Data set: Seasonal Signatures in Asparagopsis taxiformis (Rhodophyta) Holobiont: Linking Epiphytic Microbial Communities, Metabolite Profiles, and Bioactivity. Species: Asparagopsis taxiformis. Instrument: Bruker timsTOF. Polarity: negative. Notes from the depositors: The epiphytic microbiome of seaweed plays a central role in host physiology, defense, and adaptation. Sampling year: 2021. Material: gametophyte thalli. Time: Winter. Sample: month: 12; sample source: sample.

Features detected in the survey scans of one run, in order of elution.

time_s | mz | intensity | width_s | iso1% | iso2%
398 | 277.1844 | 5.9e4 | 17 | 17 | 5
398 | 445.1867 | 3.9e4 | 6 | 29 | 5
398 | 527.2536 | 1.0e4 | 5 | - | -
398 | 265.1086 | 9.1e3 | 8 | - | -
398 | 771.3387 | 6.4e3 | 6 | - | -
398 | 145.0506 | 6.0e3 | 8 | - | -
400 | 544.9667 | 8.8e3 | 8 | - | -
401 | 297.1532 | 4.1e4 | 10 | 21 | 5
402 | 265.1481 | 1.0e5 | 8 | 14 | 4
403 | 629.4701 | 5.6e3 | 9 | - | -
403 | 631.4680 | 4.7e3 | 6 | - | -
406 | 295.2283 | 8.1e3 | 11 | 22 | -
407 | 291.2002 | 7.4e4 | 20 | 17 | 5
407 | 331.1925 | 5.9e3 | 20 | - | -
408 | 269.2126 | 4.0e4 | 10 | 18 | -
408 | 211.1342 | 9.2e3 | 7 | - | -
410 | 395.2441 | 5.9e3 | 5 | - | -
414 | 247.1706 | 3.7e4 | 7 | 21 | -
414 | 235.1706 | 5.9e3 | 8 | - | -
414 | 594.9636 | 5.0e3 | 7 | - | -
415 | 433.2598 | 2.4e4 | 8 | 25 | -
415 | 535.2916 | 5.8e3 | 7 | - | -
415 | 457.1258 | 5.8e3 | 9 | - | -
415 | 333.2075 | 5.1e3 | 12 | - | -
415 | 237.1863 | 4.9e3 | 7 | - | -
417 | 311.1689 | 1.3e5 | 10 | 21 | 5
417 | 293.2119 | 1.0e4 | 12 | 18 | -
417 | 351.1612 | 9.1e3 | 10 | 20 | -
417 | 357.2648 | 7.6e3 | 10 | - | -
417 | 268.9470 | 5.9e3 | 5 | - | -
417 | 389.1889 | 4.6e3 | 7 | - | -
418 | 351.2209 | 4.7e3 | 7 | - | -
419 | 309.1743 | 5.9e4 | 7 | 18 | -
420 | 491.2652 | 7.4e3 | 7 | - | -
422 | 199.1704 | 1.8e6 | 6 | 14 | 1
422 | 344.8280 | 8.0e3 | 13 | - | -
422 | 345.2085 | 7.1e3 | 21 | 19 | -
422 | 271.1705 | 4.9e3 | 6 | - | -
423 | 305.2160 | 1.2e5 | 18 | 19 | 5
423 | 419.1069 | 6.9e3 | 6 | - | -
